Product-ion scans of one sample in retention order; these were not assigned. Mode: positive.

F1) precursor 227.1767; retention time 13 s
83.085 <1>
100.112 <66>
117.138 <2>
209.164 <44>
227.175 <100>

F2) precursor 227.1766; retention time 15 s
83.085 <1>
100.112 <64>
117.138 <2>
209.164 <43>
227.175 <100>

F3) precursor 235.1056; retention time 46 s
111.053 <16>
113.963 <3>
116.141 <1>
131.974 <8>
137.096 <1>
149.185 <1>
151.039 <47>
163.148 <1>
172.977 <1>
175.148 <1>
189.128 <2>
201.841 <1>
207.054 <1>
207.103 <1>
217.123 <1>
217.159 <2>
229.929 <2>
235.106 <100>

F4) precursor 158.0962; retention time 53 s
97.007 <10>
102.090 <2>
106.991 <8>
112.075 <1>
116.106 <1>
120.023 <1>
125.002 <49>
130.007 <1>
134.971 <1>
140.070 <1>
143.013 <1>
148.018 <2>
158.096 <100>

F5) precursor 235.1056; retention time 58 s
111.053 <17>
113.962 <1>
116.925 <1>
123.117 <1>
131.974 <2>
151.038 <46>
158.146 <1>
163.027 <2>
176.973 <1>
181.038 <2>
193.121 <1>
207.030 <1>
207.053 <13>
216.111 <1>
217.158 <1>
225.063 <2>
231.056 <1>
235.106 <100>

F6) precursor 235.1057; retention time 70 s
72.948 <1>
111.053 <17>
113.963 <1>
131.974 <2>
151.039 <50>
151.135 <1>
160.996 <1>
161.011 <1>
189.053 <1>
189.126 <1>
189.163 <1>
193.122 <1>
207.054 <1>
217.121 <1>
235.106 <100>

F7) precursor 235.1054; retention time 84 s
59.074 <1>
111.053 <17>
113.051 <1>
127.122 <1>
131.974 <2>
151.038 <46>
160.029 <1>
161.159 <1>
175.147 <1>
205.011 <1>
207.053 <1>
207.867 <1>
217.014 <2>
217.102 <1>
217.121 <1>
217.159 <1>
229.926 <1>
235.106 <100>

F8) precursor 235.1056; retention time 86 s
56.961 <1>
75.055 <1>
100.123 <1>
111.053 <15>
113.963 <2>
117.037 <1>
131.974 <1>
134.106 <1>
151.038 <45>
161.095 <1>
183.923 <1>
207.052 <1>
217.014 <1>
217.085 <1>
217.120 <1>
235.106 <100>

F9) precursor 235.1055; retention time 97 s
82.913 <1>
99.044 <1>
109.075 <1>
111.053 <17>
131.974 <2>
133.065 <1>
151.039 <48>
175.148 <1>
177.090 <1>
184.783 <1>
193.121 <1>
207.032 <2>
207.054 <1>
217.085 <1>
217.103 <1>
217.123 <1>
218.836 <1>
235.106 <100>

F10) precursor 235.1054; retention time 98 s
110.851 <1>
111.053 <16>
112.928 <1>
112.960 <1>
131.973 <1>
147.044 <1>
148.989 <2>
151.038 <47>
153.102 <1>
175.075 <1>
179.106 <1>
183.940 <1>
195.940 <1>
207.030 <3>
207.053 <1>
217.013 <1>
217.120 <1>
235.106 <100>

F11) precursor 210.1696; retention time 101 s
72.973 <14>
100.112 <17>
117.079 <16>
128.070 <16>
146.990 <14>
164.069 <20>
167.978 <15>
178.086 <16>
182.117 <16>
183.931 <22>
186.919 <21>
186.965 <30>
187.006 <14>
192.065 <40>
192.101 <34>
193.048 <25>
198.075 <17>
210.166 <100>

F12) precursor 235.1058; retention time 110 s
52.063 <1>
56.922 <1>
90.976 <1>
109.899 <1>
111.053 <15>
131.974 <2>
148.989 <2>
151.039 <45>
157.076 <1>
161.059 <1>
179.105 <1>
198.828 <1>
207.030 <3>
207.900 <1>
217.013 <1>
217.123 <1>
217.159 <1>
235.106 <100>

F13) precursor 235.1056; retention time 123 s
55.904 <1>
111.053 <15>
151.038 <46>
175.111 <1>
179.106 <1>
189.053 <1>
189.090 <1>
193.160 <1>
207.030 <1>
217.121 <1>
235.106 <100>

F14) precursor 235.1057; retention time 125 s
50.017 <1>
50.081 <1>
58.058 <1>
58.970 <1>
64.047 <1>
83.086 <1>
102.934 <1>
108.122 <1>
111.053 <15>
151.039 <44>
167.160 <1>
188.921 <1>
189.089 <1>
207.031 <2>
211.270 <1>
217.014 <1>
235.106 <100>

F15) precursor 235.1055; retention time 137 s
50.990 <1>
90.103 <1>
95.085 <1>
111.053 <16>
114.040 <1>
116.872 <1>
147.079 <1>
151.038 <46>
161.132 <1>
175.111 <1>
189.090 <1>
217.033 <1>
217.099 <1>
235.106 <100>

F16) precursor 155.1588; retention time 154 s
90.947 <1>
91.054 <15>
92.060 <25>
93.066 <1>
95.049 <1>
109.064 <2>
113.963 <5>
121.098 <72>
131.974 <7>
137.059 <1>
155.159 <100>

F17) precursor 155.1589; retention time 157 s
91.054 <17>
92.060 <26>
93.066 <1>
109.064 <1>
113.963 <4>
121.098 <75>
131.974 <6>
137.059 <1>
155.159 <100>

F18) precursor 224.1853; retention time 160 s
78.109 <14>
96.011 <15>
112.861 <18>
131.973 <18>
153.959 <16>
155.974 <64>
156.983 <30>
166.952 <16>
174.993 <32>
177.956 <55>
192.102 <17>
199.946 <17>
200.972 <100>
201.020 <25>
206.081 <31>
206.117 <86>
206.154 <28>

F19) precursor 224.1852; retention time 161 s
50.960 <14>
50.974 <14>
91.936 <14>
100.991 <17>
119.023 <17>
153.958 <18>
155.975 <65>
156.982 <30>
165.091 <29>
165.139 <26>
167.965 <17>
176.987 <17>
177.956 <78>
182.080 <18>
200.971 <89>
206.079 <69>
206.116 <100>
206.154 <25>

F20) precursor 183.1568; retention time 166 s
99.044 <3>
123.080 <2>
125.059 <1>
127.075 <1>
131.085 <1>
137.096 <2>
149.096 <1>
155.106 <2>
155.975 <1>
159.969 <1>
165.091 <4>
165.146 <100>
183.159 <6>

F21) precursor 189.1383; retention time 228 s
147.080 <1>
161.059 <1>
161.096 <2>
165.981 <1>
189.138 <100>

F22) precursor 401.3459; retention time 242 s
108.103 <4>
134.826 <3>
182.190 <100>
187.092 <6>
217.103 <7>
365.173 <4>

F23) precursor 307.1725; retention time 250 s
85.084 <1>
105.033 <1>
153.110 <2>
185.136 <100>
186.139 <8>
275.146 <1>
307.172 <78>

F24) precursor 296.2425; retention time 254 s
54.922 <5>
83.887 <5>
148.112 <7>
183.981 <7>
184.919 <6>
197.837 <7>
221.837 <7>
234.110 <12>
255.031 <54>
273.041 <100>
278.171 <7>
291.049 <14>

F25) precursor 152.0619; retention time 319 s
145.065 <1>
150.047 <1>
152.062 <100>

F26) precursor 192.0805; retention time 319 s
152.061 <1>
160.075 <1>
167.079 <1>
169.064 <34>
187.044 <1>
192.080 <100>

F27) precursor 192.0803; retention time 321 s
145.064 <1>
164.108 <1>
168.976 <1>
169.064 <30>
178.038 <2>
187.044 <2>
192.080 <100>

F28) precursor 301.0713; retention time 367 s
71.049 <2>
83.085 <4>
111.080 <4>
129.090 <2>
157.085 <2>
175.096 <7>
258.030 <3>
260.043 <4>
260.081 <3>
264.040 <49>
278.055 <100>
282.050 <15>
283.132 <3>
283.169 <2>
287.056 <3>
296.067 <8>

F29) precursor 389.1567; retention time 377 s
57.041 <1>
114.860 <1>
231.750 <1>
315.120 <1>
371.182 <7>
389.156 <100>

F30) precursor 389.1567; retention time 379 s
51.948 <1>
175.076 <1>
196.021 <1>
200.186 <1>
218.155 <1>
231.066 <1>
301.137 <2>
315.120 <2>
355.812 <1>
360.799 <1>
371.184 <3>
389.156 <100>

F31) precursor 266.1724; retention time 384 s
52.922 <2>
66.998 <3>
69.976 <3>
73.929 <3>
100.980 <3>
105.033 <6>
119.060 <49>
152.067 <3>
179.957 <3>
182.088 <5>
195.091 <46>
196.121 <3>
206.166 <2>
248.135 <3>
248.166 <3>
266.169 <100>

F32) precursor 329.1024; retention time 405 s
214.040 <1>
232.050 <4>
240.055 <1>
242.071 <1>
258.066 <2>
270.066 <2>
288.078 <14>
289.074 <1>
306.087 <100>
307.088 <1>
311.092 <1>
324.097 <64>
329.103 <8>

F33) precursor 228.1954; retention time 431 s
81.069 <18>
83.085 <26>
95.085 <57>
97.101 <24>
100.112 <13>
109.101 <51>
118.967 <17>
119.085 <13>
133.101 <20>
137.096 <12>
147.117 <15>
151.148 <18>
175.148 <100>
193.158 <51>
210.168 <16>
210.185 <91>
211.169 <18>
228.197 <62>

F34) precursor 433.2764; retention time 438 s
432.264 <12>
433.275 <100>

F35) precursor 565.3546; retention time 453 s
68.971 <4>
72.980 <4>
87.953 <4>
112.979 <4>
127.879 <4>
142.814 <4>
196.026 <4>
229.141 <5>
291.153 <5>
298.289 <4>
339.145 <4>
343.362 <6>
393.030 <4>
405.260 <10>
437.920 <4>
527.902 <5>
552.959 <4>
565.359 <100>

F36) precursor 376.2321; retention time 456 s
97.026 <19>
108.138 <5>
113.059 <100>
118.015 <5>
139.072 <36>
140.037 <7>
141.089 <5>
155.067 <46>
172.070 <23>
197.114 <24>
199.093 <4>
213.109 <92>
216.098 <4>
217.058 <4>
271.153 <5>
290.069 <8>
297.091 <11>
302.132 <7>

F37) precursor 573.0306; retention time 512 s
56.008 <1>
98.984 <4>
124.999 <86>
143.010 <6>
169.026 <100>
201.007 <6>
203.004 <3>
229.141 <1>
245.033 <12>
247.031 <5>
251.760 <1>
267.002 <27>
271.155 <1>
343.011 <13>
345.009 <4>
415.933 <1>
419.017 <2>
559.911 <1>

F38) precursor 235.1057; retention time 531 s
111.053 <22>
151.039 <54>
152.042 <3>
235.106 <100>

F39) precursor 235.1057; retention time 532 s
111.053 <17>
151.039 <47>
152.042 <1>
235.106 <100>

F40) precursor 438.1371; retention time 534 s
219.057 <5>
233.075 <4>
247.093 <2>
274.113 <2>
275.120 <10>
298.006 <2>
313.029 <4>
327.046 <5>
335.168 <3>
341.060 <5>
354.070 <7>
374.094 <2>
392.105 <16>
397.110 <10>
410.116 <92>
415.122 <100>
433.133 <99>
438.138 <16>

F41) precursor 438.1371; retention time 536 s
219.056 <6>
233.074 <7>
274.113 <3>
275.120 <13>
313.029 <4>
327.045 <6>
335.171 <4>
340.053 <2>
341.062 <5>
354.070 <10>
356.080 <3>
372.080 <2>
392.104 <16>
397.109 <10>
410.116 <96>
415.121 <96>
433.132 <100>
438.139 <16>

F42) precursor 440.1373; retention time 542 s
221.061 <5>
222.066 <5>
233.073 <5>
234.069 <6>
235.076 <15>
236.081 <16>
249.091 <6>
275.121 <5>
337.165 <13>
394.108 <6>
399.108 <9>
411.117 <7>
412.114 <45>
416.122 <6>
417.121 <59>
434.131 <10>
435.131 <100>
440.137 <18>

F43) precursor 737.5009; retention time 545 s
737.501 <100>
737.613 <3>
737.663 <3>

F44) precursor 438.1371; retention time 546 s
219.056 <9>
220.071 <4>
232.075 <3>
233.075 <7>
274.115 <2>
275.120 <11>
312.024 <3>
313.030 <7>
354.069 <8>
356.084 <2>
372.083 <2>
382.085 <3>
392.105 <15>
397.110 <6>
410.116 <100>
415.121 <64>
433.132 <62>
438.138 <11>

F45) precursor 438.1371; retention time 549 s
205.041 <7>
219.057 <6>
275.119 <10>
298.007 <5>
299.013 <3>
344.047 <6>
354.067 <7>
356.088 <3>
362.058 <3>
368.069 <4>
372.078 <3>
382.085 <3>
392.103 <14>
410.116 <100>
412.116 <2>
415.121 <23>
433.132 <23>
438.135 <5>

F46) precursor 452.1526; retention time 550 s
147.080 <24>
199.947 <5>
241.994 <7>
247.089 <5>
284.040 <6>
284.157 <6>
289.135 <8>
341.059 <5>
355.075 <7>
368.086 <6>
406.121 <7>
410.114 <5>
411.128 <8>
424.131 <56>
429.137 <84>
434.306 <5>
447.148 <100>
452.149 <12>

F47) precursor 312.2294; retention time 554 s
69.032 <23>
105.862 <20>
133.101 <27>
137.095 <22>
190.003 <65>
193.912 <21>
195.064 <31>
210.014 <20>
222.218 <21>
246.065 <24>
253.192 <20>
260.082 <36>
266.073 <21>
266.165 <35>
294.151 <30>
294.217 <32>
310.041 <20>
312.232 <100>

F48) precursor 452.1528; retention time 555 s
233.073 <3>
247.089 <3>
273.970 <7>
288.128 <3>
289.136 <9>
291.981 <9>
302.002 <4>
316.017 <4>
320.012 <3>
341.060 <3>
355.076 <3>
368.085 <7>
406.120 <8>
411.125 <10>
424.131 <46>
429.137 <100>
447.148 <98>
452.153 <19>

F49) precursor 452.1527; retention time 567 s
233.073 <6>
235.078 <9>
247.092 <7>
248.085 <12>
249.094 <9>
289.137 <10>
327.044 <6>
350.178 <8>
406.120 <14>
411.125 <9>
412.125 <6>
424.132 <85>
425.134 <34>
429.137 <100>
430.139 <49>
447.148 <82>
448.147 <64>
452.153 <18>

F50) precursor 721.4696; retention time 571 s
97.880 <1>
97.889 <1>
133.065 <1>
211.094 <1>
246.784 <1>
267.781 <1>
269.070 <1>
285.131 <2>
304.718 <1>
305.044 <1>
371.089 <1>
495.327 <11>
541.024 <1>
585.439 <1>
592.780 <1>
696.994 <1>
716.446 <1>
721.469 <100>

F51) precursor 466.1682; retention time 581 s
233.073 <5>
247.089 <5>
261.106 <4>
303.152 <16>
312.024 <4>
327.049 <3>
341.064 <4>
355.077 <6>
368.085 <8>
369.090 <6>
382.099 <9>
386.095 <5>
420.137 <11>
425.141 <10>
438.147 <70>
443.152 <82>
461.163 <100>
466.171 <15>

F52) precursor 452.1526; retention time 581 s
205.041 <5>
219.058 <5>
289.135 <7>
298.008 <4>
299.014 <4>
340.055 <2>
344.047 <2>
358.063 <8>
368.086 <6>
370.098 <3>
382.084 <6>
386.096 <3>
388.107 <3>
396.100 <4>
406.120 <19>
424.131 <100>
429.137 <12>
447.148 <11>

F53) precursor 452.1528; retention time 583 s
205.041 <6>
219.058 <5>
289.135 <7>
298.007 <5>
299.014 <4>
344.048 <2>
358.064 <7>
368.086 <6>
370.098 <3>
382.084 <6>
386.095 <3>
388.109 <3>
396.100 <4>
406.120 <21>
411.124 <2>
424.131 <100>
429.136 <11>
447.147 <11>

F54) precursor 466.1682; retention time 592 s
233.073 <6>
247.089 <7>
261.105 <4>
302.145 <3>
303.151 <21>
312.022 <3>
326.039 <4>
327.046 <3>
341.061 <6>
355.076 <5>
369.092 <6>
382.101 <13>
420.136 <17>
425.141 <7>
438.147 <100>
443.152 <65>
461.164 <77>
466.169 <12>

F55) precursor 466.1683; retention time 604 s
89.059 <3>
133.086 <3>
233.073 <4>
247.090 <8>
260.107 <3>
261.107 <8>
262.118 <3>
302.147 <3>
303.152 <11>
341.062 <5>
382.101 <7>
410.118 <3>
420.136 <14>
425.142 <7>
438.147 <100>
443.152 <58>
461.164 <72>
466.169 <10>

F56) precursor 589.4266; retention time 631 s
82.989 <64>
92.046 <60>
95.085 <95>
107.086 <100>
111.906 <63>
113.059 <67>
118.049 <60>
120.050 <60>
137.095 <95>
143.054 <69>
161.133 <99>
167.106 <65>
195.100 <75>
231.101 <65>
370.350 <66>
375.251 <68>
376.402 <68>
428.817 <63>

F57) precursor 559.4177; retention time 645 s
559.416 <100>

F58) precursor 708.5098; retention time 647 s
201.993 <52>
495.266 <70>
551.321 <100>

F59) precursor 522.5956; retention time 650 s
159.065 <1>
181.047 <1>
365.265 <4>
381.299 <3>
403.280 <3>
463.302 <16>
464.306 <1>
522.596 <100>

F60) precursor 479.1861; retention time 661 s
191.036 <19>
246.091 <9>
260.107 <33>
261.114 <26>
273.115 <7>
274.122 <54>
275.130 <24>
288.138 <16>
315.162 <8>
316.169 <21>
341.070 <8>
355.086 <8>
395.118 <8>
438.158 <7>
451.165 <37>
456.170 <24>
474.180 <100>
479.187 <17>

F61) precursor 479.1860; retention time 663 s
191.036 <17>
246.091 <14>
260.107 <40>
261.114 <26>
274.122 <50>
275.130 <21>
288.138 <13>
297.009 <7>
315.161 <9>
316.169 <21>
341.071 <8>
355.087 <9>
395.117 <9>
438.158 <8>
451.165 <39>
456.170 <23>
474.181 <100>
479.186 <17>

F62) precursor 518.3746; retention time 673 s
305.129 <4>
361.192 <100>
417.254 <82>
473.317 <25>
518.374 <12>

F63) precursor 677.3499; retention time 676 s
93.876 <1>
94.953 <1>
100.136 <1>
112.959 <1>
153.090 <1>
195.099 <3>
211.093 <2>
227.128 <1>
281.794 <1>
421.220 <2>
489.354 <3>
497.157 <1>
505.347 <4>
515.488 <1>
557.399 <4>
585.257 <1>
677.344 <100>

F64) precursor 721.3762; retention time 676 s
69.003 <2>
72.927 <2>
94.126 <2>
102.129 <2>
109.100 <3>
110.985 <2>
135.990 <2>
178.025 <2>
236.980 <2>
251.856 <2>
328.979 <2>
397.273 <14>
721.376 <100>

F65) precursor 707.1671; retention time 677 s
56.947 <22>
58.028 <22>
83.002 <22>
112.113 <25>
198.995 <22>
283.261 <93>
341.710 <23>
343.127 <23>
367.281 <32>
372.795 <21>
411.395 <25>
656.269 <24>
707.172 <100>

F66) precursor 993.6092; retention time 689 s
126.889 <3>
129.054 <3>
156.842 <2>
205.984 <2>
263.129 <2>
313.237 <12>
339.994 <2>
355.414 <2>
401.215 <4>
481.276 <18>
482.278 <2>
532.331 <2>
535.321 <13>
536.320 <5>
681.378 <11>
735.415 <4>
896.886 <2>
993.607 <100>

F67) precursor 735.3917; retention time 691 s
70.899 <3>
76.054 <2>
94.047 <2>
103.944 <2>
105.018 <2>
140.984 <3>
148.033 <2>
163.901 <2>
164.841 <2>
201.068 <2>
212.085 <2>
224.949 <2>
288.932 <2>
301.709 <3>
304.757 <3>
444.352 <3>
671.497 <2>
735.391 <100>

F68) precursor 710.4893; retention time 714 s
63.041 <3>
137.104 <3>
193.106 <3>
199.169 <4>
313.035 <3>
395.123 <3>
415.461 <3>
439.201 <5>
479.229 <20>
495.267 <12>
496.264 <5>
497.243 <37>
535.296 <77>
552.334 <3>
553.305 <41>
591.358 <100>
609.370 <7>
647.420 <87>

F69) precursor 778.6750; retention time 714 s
68.901 <6>
73.068 <6>
76.910 <6>
91.922 <6>
107.085 <7>
124.093 <7>
124.893 <7>
133.087 <6>
156.023 <8>
173.005 <7>
173.950 <7>
283.262 <100>
304.310 <7>
311.292 <10>
411.214 <11>
444.131 <6>
646.219 <9>
654.847 <7>

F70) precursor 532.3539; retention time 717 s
125.975 <1>
245.154 <2>
246.033 <1>
258.190 <2>
319.109 <8>
341.112 <2>
375.171 <100>
393.180 <3>
431.233 <38>
478.863 <2>
487.296 <8>

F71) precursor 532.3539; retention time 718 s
72.068 <1>
84.086 <1>
85.884 <1>
105.056 <1>
124.955 <2>
184.174 <1>
185.981 <1>
234.213 <1>
262.064 <1>
319.108 <8>
375.171 <100>
393.178 <3>
414.868 <2>
431.233 <37>
487.295 <7>

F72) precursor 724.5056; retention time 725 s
106.021 <2>
128.064 <2>
347.007 <2>
439.204 <10>
455.197 <6>
493.244 <3>
495.264 <37>
511.259 <93>
529.269 <8>
549.303 <6>
551.326 <20>
567.321 <100>
585.325 <5>
605.368 <6>
623.383 <37>
641.385 <3>
661.420 <3>
679.436 <4>

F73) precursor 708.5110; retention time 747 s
57.937 <3>
78.017 <2>
80.879 <3>
86.934 <3>
89.090 <3>
92.059 <3>
139.887 <3>
157.004 <3>
253.789 <3>
374.277 <3>
439.202 <10>
495.264 <90>
525.307 <3>
551.327 <100>
585.217 <3>
607.388 <29>

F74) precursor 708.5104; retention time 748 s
79.963 <3>
115.867 <2>
116.949 <3>
149.994 <3>
192.828 <3>
215.246 <3>
226.985 <4>
326.795 <3>
351.340 <3>
393.847 <3>
439.201 <9>
495.265 <100>
521.746 <3>
532.493 <3>
551.327 <89>
607.390 <26>

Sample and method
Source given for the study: environmental samples
MS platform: LTQ Orbitrap Elite
Material: sea spray aerosol on filter
Data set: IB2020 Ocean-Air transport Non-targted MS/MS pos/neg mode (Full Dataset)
